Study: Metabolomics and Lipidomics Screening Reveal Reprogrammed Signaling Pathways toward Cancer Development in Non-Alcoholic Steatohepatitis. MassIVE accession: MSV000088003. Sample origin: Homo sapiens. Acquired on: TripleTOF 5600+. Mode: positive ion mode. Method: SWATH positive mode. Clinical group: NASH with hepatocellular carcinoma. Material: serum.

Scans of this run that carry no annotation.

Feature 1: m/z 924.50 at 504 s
692.251 15
839.313 17
901.519 15
902.003 19
902.502 28
903.003 29
903.507 26
904.023 19
904.544 14
905.548 18
910.395 17
919.564 35
920.070 26
920.460 100
921.059 14
921.470 61
921.583 15
922.460 18

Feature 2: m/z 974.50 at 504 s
950.558 37
951.475 54
954.076 35
955.532 47
957.552 60
958.017 53
958.532 86
959.544 82
960.544 91
960.821 28
961.576 51
964.494 36
965.537 50
966.023 32
966.341 100
966.512 37
967.347 68
972.565 27

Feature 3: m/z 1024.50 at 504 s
975.103 46
983.607 44
1001.582 50
1002.578 67
1004.292 64
1005.073 76
1007.086 47
1010.482 45
1012.580 54
1013.071 53
1013.571 73
1014.073 100
1014.581 79
1015.592 71
1020.586 44
1021.425 48
1021.559 71
1022.082 43

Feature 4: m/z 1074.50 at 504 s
806.297 4
1039.141 5
1053.566 5
1054.626 12
1055.609 5
1056.614 5
1058.407 100
1059.410 74
1060.410 29
1061.122 3
1061.405 8
1061.617 4
1066.879 5
1067.218 4
1068.615 5
1069.620 6
1070.619 10
1071.568 7

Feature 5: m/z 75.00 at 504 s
51.023 3
52.028 3
53.001 10
53.038 4
55.052 4
56.049 4
56.964 5
57.054 10
59.050 100
60.080 3
60.984 2
61.038 17
65.040 5
69.044 18
70.068 4
72.045 3
72.081 3
73.062 3

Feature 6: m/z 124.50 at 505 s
55.055 8
58.066 64
59.049 25
59.073 19
60.045 5
65.040 11
70.066 10
72.082 7
73.065 13
79.056 6
91.054 7
114.091 6
116.072 6
117.089 9
118.087 100
119.090 7
121.031 7
122.088 6

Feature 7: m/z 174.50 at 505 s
70.066 23
81.072 23
91.054 38
118.073 23
133.067 28
135.044 51
135.104 25
148.044 25
149.022 66
150.032 36
153.085 36
156.090 27
157.082 31
162.111 100
163.038 39
163.120 30
170.099 46
172.108 22

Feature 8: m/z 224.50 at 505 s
69.070 19
77.040 22
91.055 22
93.071 25
105.002 54
115.057 16
146.061 16
149.025 100
159.068 31
161.063 83
165.055 17
177.052 18
178.130 20
179.121 17
205.158 44
207.181 17
219.177 20
220.178 30

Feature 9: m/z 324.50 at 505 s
89.059 67
133.086 71
177.110 35
227.119 43
231.060 34
245.119 17
255.117 28
273.124 98
274.122 28
287.137 23
288.148 31
296.082 17
296.183 55
301.134 18
314.131 93
315.135 100
316.133 17
316.181 28

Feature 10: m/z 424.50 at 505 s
89.058 53
133.086 80
149.033 54
177.113 37
207.033 32
318.067 39
350.090 50
351.025 35
384.080 100
386.079 37
402.189 59
405.174 35
405.762 35
406.062 46
407.176 50
411.228 32
413.243 83
415.255 76

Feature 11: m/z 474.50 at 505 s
133.085 38
221.082 30
341.018 86
342.021 31
369.128 30
422.037 52
429.087 67
445.118 100
446.123 34
453.209 40
453.346 50
455.246 31
459.290 45
460.283 35
461.292 92
461.799 35
466.024 68
472.283 35

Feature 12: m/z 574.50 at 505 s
89.060 11
133.087 26
177.114 14
221.140 6
396.047 6
543.304 7
547.335 70
548.340 24
549.337 5
555.050 6
560.329 9
561.320 12
562.332 6
564.361 100
565.365 47
566.366 14
569.317 38
570.317 12

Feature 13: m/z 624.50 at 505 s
89.060 12
133.087 34
177.114 24
221.141 8
587.332 19
588.335 7
591.362 86
592.366 34
593.365 10
604.357 25
605.361 9
608.387 100
609.392 64
610.392 24
611.389 8
613.345 57
614.349 15
615.346 6

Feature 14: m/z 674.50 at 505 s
289.152 5
418.190 4
489.234 8
602.321 3
650.394 9
651.388 6
653.339 20
654.337 9
655.284 10
655.763 9
656.067 4
656.285 3
656.405 3
666.274 3
669.310 100
670.316 35
671.311 19
672.316 6

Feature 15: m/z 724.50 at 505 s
645.323 47
693.088 33
693.422 32
697.428 52
701.791 51
702.288 43
705.418 41
705.922 32
706.412 43
708.414 46
709.774 41
710.277 33
713.327 100
713.423 37
714.350 40
719.424 40
721.423 66
722.429 35

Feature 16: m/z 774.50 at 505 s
751.435 42
752.461 50
752.961 92
753.460 75
753.964 49
754.461 37
757.363 96
758.388 69
760.962 66
761.469 100
761.803 44
761.944 39
762.450 41
762.793 37
766.473 65
766.804 71
767.133 56
767.464 68

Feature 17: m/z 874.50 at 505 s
850.522 38
851.331 29
852.465 26
854.483 30
855.491 44
862.500 34
863.435 75
864.039 64
864.538 100
865.032 61
865.441 40
865.526 26
867.287 29
870.523 32
871.031 26
871.536 27
872.023 76
872.524 96

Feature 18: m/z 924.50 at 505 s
692.256 17
902.006 14
902.512 12
903.515 14
904.837 24
905.848 16
906.849 22
907.451 22
907.852 14
909.866 12
911.533 14
914.556 11
919.566 32
920.069 27
920.465 100
921.460 64
921.584 12
922.460 23

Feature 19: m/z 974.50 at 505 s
951.495 29
952.495 18
953.061 22
953.569 18
954.549 18
955.086 17
957.538 41
958.031 22
958.532 37
959.044 28
959.550 58
960.547 36
961.578 22
964.528 18
965.548 21
966.344 100
967.352 42
971.565 18

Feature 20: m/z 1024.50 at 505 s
983.611 36
1001.586 38
1005.091 66
1005.581 98
1006.576 47
1007.091 43
1007.573 41
1008.579 39
1013.083 45
1013.565 100
1014.078 48
1014.579 53
1015.076 39
1015.562 60
1020.434 54
1020.554 38
1021.426 50
1021.562 44

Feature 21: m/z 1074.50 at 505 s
806.321 4
1051.491 6
1051.619 4
1054.637 10
1055.643 10
1056.624 6
1058.417 100
1059.416 72
1060.418 31
1060.619 4
1061.414 11
1061.630 4
1068.595 6
1069.115 4
1069.601 5
1070.613 9
1071.603 7
1072.602 3

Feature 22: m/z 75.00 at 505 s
50.013 4
53.002 26
53.040 8
56.050 5
58.029 5
58.067 6
58.873 3
59.055 100
60.048 5
60.073 6
61.029 11
61.042 12
63.998 4
65.042 6
69.044 25
70.065 7
72.080 6
73.065 5

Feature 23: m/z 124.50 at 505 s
55.055 9
56.054 8
58.066 82
59.049 33
59.072 23
65.039 13
70.067 11
73.065 10
91.055 7
93.059 12
109.011 7
114.089 7
115.051 7
116.073 10
118.086 100
119.089 9
121.032 9
122.092 9

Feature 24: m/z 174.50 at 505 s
67.052 28
70.064 32
73.063 30
83.054 33
105.069 32
117.063 41
120.081 33
126.089 43
133.067 31
135.043 70
135.102 30
149.022 54
156.087 35
157.096 44
162.110 100
163.034 71
163.116 29
170.105 47

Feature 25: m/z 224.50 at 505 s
91.053 27
103.054 20
104.999 60
121.028 17
129.067 25
145.100 18
149.020 90
155.082 22
159.065 31
161.061 78
165.055 24
177.127 20
205.158 100
206.164 19
211.137 17
217.102 18
219.171 18
220.180 32

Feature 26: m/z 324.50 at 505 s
89.060 50
133.086 81
177.114 46
227.119 21
231.058 32
245.116 19
255.113 23
273.126 74
274.117 30
288.152 21
296.185 89
296.689 25
307.116 16
314.133 94
315.136 100
316.145 18
316.183 49
316.686 18

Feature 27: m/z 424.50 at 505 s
89.060 55
133.084 74
149.031 37
185.118 67
227.048 36
318.062 37
362.054 43
384.079 100
396.040 44
399.256 37
402.169 35
403.181 40
406.063 52
407.160 36
409.185 40
413.243 39
415.264 54
416.266 35

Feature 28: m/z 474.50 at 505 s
89.059 31
133.085 32
221.082 31
295.102 35
341.013 92
422.033 80
429.083 57
430.090 33
445.117 93
446.119 41
453.201 39
453.339 38
459.284 56
460.284 36
461.290 75
461.793 30
463.177 40
466.019 100

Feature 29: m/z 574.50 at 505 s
89.061 14
133.087 30
177.112 15
221.140 7
396.047 8
543.304 8
547.337 64
548.338 22
549.340 7
560.327 7
561.311 12
562.331 5
564.361 100
565.365 46
566.360 11
569.317 37
570.322 16
572.365 7

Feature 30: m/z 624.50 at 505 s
89.060 12
133.086 37
177.112 25
221.139 8
265.165 6
587.329 17
588.334 6
591.359 89
592.364 38
593.364 10
604.356 22
605.361 10
608.385 100
609.390 64
610.391 24
611.393 7
613.344 66
614.347 18

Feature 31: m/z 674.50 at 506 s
175.109 8
289.153 12
418.196 11
489.233 18
561.181 5
602.318 8
650.393 7
653.341 19
654.340 7
655.283 25
655.783 19
656.286 8
666.275 12
666.775 8
669.313 100
670.314 31
671.316 18
672.303 5

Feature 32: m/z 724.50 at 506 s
645.330 27
697.427 30
701.414 25
701.785 31
702.293 26
705.414 32
706.407 25
708.419 29
709.779 33
710.280 26
710.436 28
712.762 29
713.333 100
714.337 32
716.419 25
718.423 25
719.420 38
721.420 30

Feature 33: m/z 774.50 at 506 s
751.415 30
751.948 24
752.450 26
752.960 52
753.456 43
757.362 100
758.373 49
759.364 25
760.952 31
761.467 59
761.805 26
762.465 22
766.466 31
766.795 48
767.138 40
767.467 53
767.800 25
768.455 33

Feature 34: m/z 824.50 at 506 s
803.477 37
803.831 52
804.162 50
804.490 61
806.465 40
807.494 44
808.496 100
808.840 83
809.004 73
809.327 51
809.501 69
810.497 95
811.501 56
816.493 85
817.006 56
817.493 53
819.399 62
824.489 44

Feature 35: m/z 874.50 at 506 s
850.517 37
851.304 48
851.520 28
854.486 30
855.504 40
862.506 31
863.427 82
863.526 26
864.031 82
864.449 30
864.530 100
865.036 61
867.310 34
869.493 37
870.529 28
871.524 34
872.027 70
872.530 93

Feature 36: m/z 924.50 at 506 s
692.250 22
693.256 10
822.301 11
839.321 16
902.509 12
903.010 11
903.514 10
904.542 13
905.533 11
907.441 24
908.456 11
918.553 10
919.566 20
920.066 19
920.470 100
920.570 12
921.453 84
922.455 36

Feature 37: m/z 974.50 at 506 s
950.559 18
951.511 33
957.535 36
958.035 21
958.541 26
959.059 22
959.405 31
959.539 52
960.557 37
961.556 25
965.536 20
966.036 18
966.340 100
966.535 19
967.037 20
967.336 59
968.346 20
972.540 21

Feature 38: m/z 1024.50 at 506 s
994.584 24
1004.311 40
1005.084 24
1005.313 30
1005.579 30
1006.087 44
1007.088 28
1012.099 29
1013.568 34
1014.078 58
1014.583 38
1018.564 24
1020.440 44
1021.062 32
1021.415 100
1021.560 32
1022.072 25
1022.414 51

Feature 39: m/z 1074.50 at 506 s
1050.476 15
1051.471 30
1052.468 12
1053.555 5
1054.630 7
1056.622 5
1057.096 5
1058.410 100
1059.408 71
1060.404 32
1061.107 6
1061.400 9
1061.621 5
1068.619 6
1069.606 6
1070.605 7
1071.623 6
1072.464 5

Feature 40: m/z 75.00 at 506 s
50.018 2
53.003 8
53.038 4
55.054 4
56.049 2
57.054 2
57.070 1
58.067 4
59.050 100
60.048 7
60.081 2
61.040 20
69.046 16
72.079 3

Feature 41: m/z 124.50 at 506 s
55.056 7
58.066 68
59.049 18
59.073 24
65.039 12
69.070 5
70.066 8
72.082 8
73.066 5
77.039 6
79.055 6
91.056 5
97.070 7
114.064 5
117.074 10
118.087 100
119.087 7
121.026 8

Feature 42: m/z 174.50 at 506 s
55.053 33
105.070 36
130.063 30
133.066 35
135.042 33
135.094 38
141.065 27
143.077 32
149.022 81
151.105 29
157.091 37
158.092 32
159.080 28
162.111 100
163.035 27
170.093 45
171.137 31
172.111 26

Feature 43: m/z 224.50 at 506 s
91.054 20
104.999 65
119.084 19
129.068 24
133.102 22
145.101 20
149.024 70
155.075 18
159.065 37
161.063 78
165.055 17
177.129 22
205.160 100
206.155 17
214.088 22
217.111 25
219.173 27
220.182 41

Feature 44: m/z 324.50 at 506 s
89.060 42
133.087 61
177.113 35
227.123 20
231.060 31
245.116 17
255.115 21
273.126 69
274.114 24
283.177 16
287.143 18
296.185 42
296.687 17
307.116 19
314.133 100
315.138 81
316.146 23
316.185 16

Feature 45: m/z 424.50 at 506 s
89.059 37
133.084 39
149.026 36
177.114 24
227.046 26
318.067 29
333.012 29
351.015 47
384.079 82
396.042 27
399.253 25
405.760 29
406.061 100
413.239 46
415.255 48
416.248 34
418.197 29
421.168 35

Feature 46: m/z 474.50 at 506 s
89.060 18
133.086 22
147.065 21
341.014 45
366.994 20
422.034 76
423.034 23
429.085 37
445.118 35
451.193 32
453.208 23
453.345 18
457.263 18
459.278 34
461.291 45
465.184 30
466.022 100
467.204 19

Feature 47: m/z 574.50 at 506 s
89.060 9
133.086 21
177.112 12
396.043 7
489.231 9
543.302 7
547.333 59
548.341 19
555.236 7
560.328 7
561.320 10
564.358 100
565.363 41
566.365 12
569.314 39
570.318 12
571.333 7
572.359 9

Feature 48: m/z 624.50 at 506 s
89.058 11
133.085 31
177.112 21
221.137 6
587.325 15
591.356 83
592.360 33
593.359 9
597.763 6
604.352 18
605.355 9
608.381 100
609.387 63
610.388 22
611.390 6
613.339 79
614.343 23
615.340 10

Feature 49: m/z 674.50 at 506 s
175.107 15
289.149 21
418.192 21
489.229 34
490.234 12
561.179 12
602.314 16
653.335 23
654.332 9
655.281 40
655.780 31
656.283 16
666.270 23
666.773 17
667.271 8
669.307 100
670.311 33
671.311 18

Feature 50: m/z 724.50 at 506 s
692.761 22
693.090 22
693.420 20
697.425 38
697.928 22
701.423 20
704.226 32
705.423 26
706.404 23
709.775 24
710.425 22
713.334 100
714.333 38
714.420 20
715.377 38
719.415 24
720.404 20
721.440 24

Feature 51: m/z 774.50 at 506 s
752.457 32
752.960 50
753.460 49
753.964 23
757.365 100
758.360 49
758.445 22
759.363 33
760.460 22
760.962 26
761.466 49
761.804 38
766.475 38
766.805 40
767.138 45
767.472 51
767.803 23
768.455 35

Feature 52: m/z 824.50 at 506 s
803.481 46
803.826 58
804.161 49
804.485 78
805.447 53
808.497 93
808.829 94
808.995 71
809.336 49
809.496 49
810.498 100
811.489 53
812.481 53
816.485 66
816.996 67
817.486 59
819.389 47
821.328 55

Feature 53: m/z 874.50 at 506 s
849.039 34
851.324 45
854.489 37
855.511 55
861.485 34
863.430 100
863.511 40
864.031 94
864.434 47
864.535 87
865.032 41
865.504 52
867.295 70
868.312 33
869.510 39
870.492 55
872.030 62
872.531 67

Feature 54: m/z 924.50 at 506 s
692.246 13
822.288 11
839.318 14
902.500 11
902.993 8
904.529 13
906.549 10
907.447 24
908.449 10
909.469 10
910.511 10
916.531 10
918.550 9
919.560 24
920.074 14
920.464 97
921.448 100
922.439 41

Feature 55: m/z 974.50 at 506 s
950.548 17
951.496 17
951.569 17
957.536 42
958.042 19
958.545 28
959.056 23
959.385 69
959.550 32
960.387 22
960.531 35
961.384 16
965.553 21
966.026 18
966.347 100
967.344 49
967.542 20
971.550 17

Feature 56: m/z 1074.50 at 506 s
1050.476 54
1051.476 100
1052.484 37
1053.483 11
1054.612 12
1055.631 11
1058.410 79
1059.407 60
1060.406 30
1061.120 5
1061.385 7
1068.620 10
1069.102 5
1069.609 6
1070.105 6
1070.613 13
1071.624 8
1072.460 28

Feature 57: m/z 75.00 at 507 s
51.023 4
53.002 10
53.039 5
56.049 4
57.058 7
58.027 3
58.065 5
58.869 7
59.049 100
60.044 21
60.080 5
60.989 3
61.026 5
61.039 9
69.045 18
70.065 13
72.081 7
73.061 4

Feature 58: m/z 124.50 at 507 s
55.054 9
58.064 79
59.049 19
59.071 21
65.037 14
70.065 10
72.080 7
73.062 11
77.039 6
79.053 6
91.052 10
93.033 7
109.010 8
114.094 6
118.084 100
119.087 8
121.026 8
121.081 7

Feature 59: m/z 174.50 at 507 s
55.054 30
70.065 25
77.038 35
84.960 31
91.053 25
105.069 25
123.079 25
130.064 30
135.044 58
135.100 25
146.058 30
149.022 81
152.060 30
162.113 100
163.037 44
169.095 25
170.098 65
171.093 28

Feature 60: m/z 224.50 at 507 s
105.002 51
111.120 25
141.004 18
145.105 19
149.025 62
159.067 42
161.065 70
162.070 21
165.056 35
177.054 28
188.075 19
205.091 20
205.160 100
214.089 28
217.108 32
219.176 24
220.185 36
222.117 24

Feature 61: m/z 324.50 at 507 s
89.059 49
120.081 20
133.087 64
177.112 25
227.118 13
231.058 20
255.114 14
273.123 56
274.112 24
287.142 15
288.143 14
296.187 43
296.687 16
307.114 18
314.130 100
314.216 13
315.135 84
316.181 28

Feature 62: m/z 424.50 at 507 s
89.059 52
133.083 88
149.031 63
221.004 38
239.012 40
318.065 37
350.085 39
351.019 45
384.077 95
396.042 45
402.178 38
403.188 36
405.759 38
406.055 100
413.240 70
413.736 34
415.259 59
416.279 51

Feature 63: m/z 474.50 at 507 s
89.061 28
133.085 28
221.085 29
341.021 71
342.022 27
366.994 30
422.035 78
429.089 55
445.121 54
446.120 32
453.209 38
459.279 40
460.292 32
461.296 52
461.798 24
465.191 26
466.026 100
467.026 25

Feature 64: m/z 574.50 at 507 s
89.060 11
133.086 19
177.112 11
396.043 7
543.302 6
547.333 61
548.338 21
555.051 5
561.318 11
562.328 6
564.359 100
565.365 38
566.358 13
569.317 35
570.322 13
571.347 8
572.365 8
572.865 6

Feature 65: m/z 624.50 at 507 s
89.059 12
133.085 30
177.112 20
221.139 6
587.325 13
591.357 79
592.363 32
593.366 8
604.354 17
605.349 10
608.382 100
609.388 63
610.182 8
610.389 23
613.339 58
614.341 20
615.348 6
622.367 11

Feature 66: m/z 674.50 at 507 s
175.107 18
289.150 28
389.130 10
418.192 27
489.229 45
490.233 13
561.181 14
602.315 20
653.335 21
655.280 47
655.780 38
656.282 22
666.273 30
666.774 20
667.275 11
669.309 100
670.312 29
671.311 15

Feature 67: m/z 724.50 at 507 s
645.331 15
697.426 18
700.423 14
704.228 29
705.413 21
706.397 19
708.418 16
709.768 21
710.437 14
711.424 15
712.430 14
713.333 100
714.334 36
715.333 20
715.729 14
719.392 28
720.404 18
721.415 26

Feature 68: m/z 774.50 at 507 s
752.461 27
752.964 43
753.465 31
757.365 100
758.369 52
759.371 33
760.475 19
760.964 19
761.466 47
761.806 21
762.137 23
762.476 20
764.453 18
766.470 26
766.803 35
767.140 40
767.470 47
767.804 19

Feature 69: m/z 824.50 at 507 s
803.492 34
803.817 54
804.157 60
804.489 62
804.822 36
806.478 44
808.492 100
808.833 68
808.994 63
809.331 35
809.837 33
810.501 65
816.485 67
816.993 45
817.496 46
818.474 35
819.386 46
821.324 76

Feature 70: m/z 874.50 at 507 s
851.317 34
853.487 31
855.513 32
856.492 29
861.501 26
862.451 31
863.023 25
863.427 100
864.026 67
864.431 40
864.521 72
865.046 25
865.490 62
867.291 42
868.299 29
871.036 25
872.030 44
872.527 78

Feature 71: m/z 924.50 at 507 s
692.247 13
822.290 8
839.326 11
902.006 10
902.512 9
903.515 9
904.550 7
905.547 9
906.548 8
907.455 33
908.460 15
909.463 9
910.000 8
919.558 17
920.071 12
920.467 100
921.449 92
922.448 44

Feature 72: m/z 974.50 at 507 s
950.548 12
952.539 22
955.565 12
956.553 20
957.548 30
958.040 24
958.546 29
959.041 13
959.387 100
959.530 39
960.063 13
960.390 43
960.545 29
961.394 26
961.547 20
965.536 14
966.342 65
967.348 27

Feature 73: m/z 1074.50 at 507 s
1050.477 59
1051.476 100
1052.484 34
1053.483 11
1054.620 6
1055.624 4
1056.590 3
1058.409 36
1059.408 28
1060.413 15
1061.111 3
1061.399 5
1068.604 4
1069.113 3
1069.601 4
1070.602 6
1071.578 4
1072.457 26

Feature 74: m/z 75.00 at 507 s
51.023 5
53.001 13
53.038 3
55.053 4
56.046 6
58.028 6
58.065 9
59.049 100
60.044 23
60.077 11
60.984 3
61.026 8
61.038 14
65.036 9
68.831 3
69.043 24
71.049 3
72.043 5
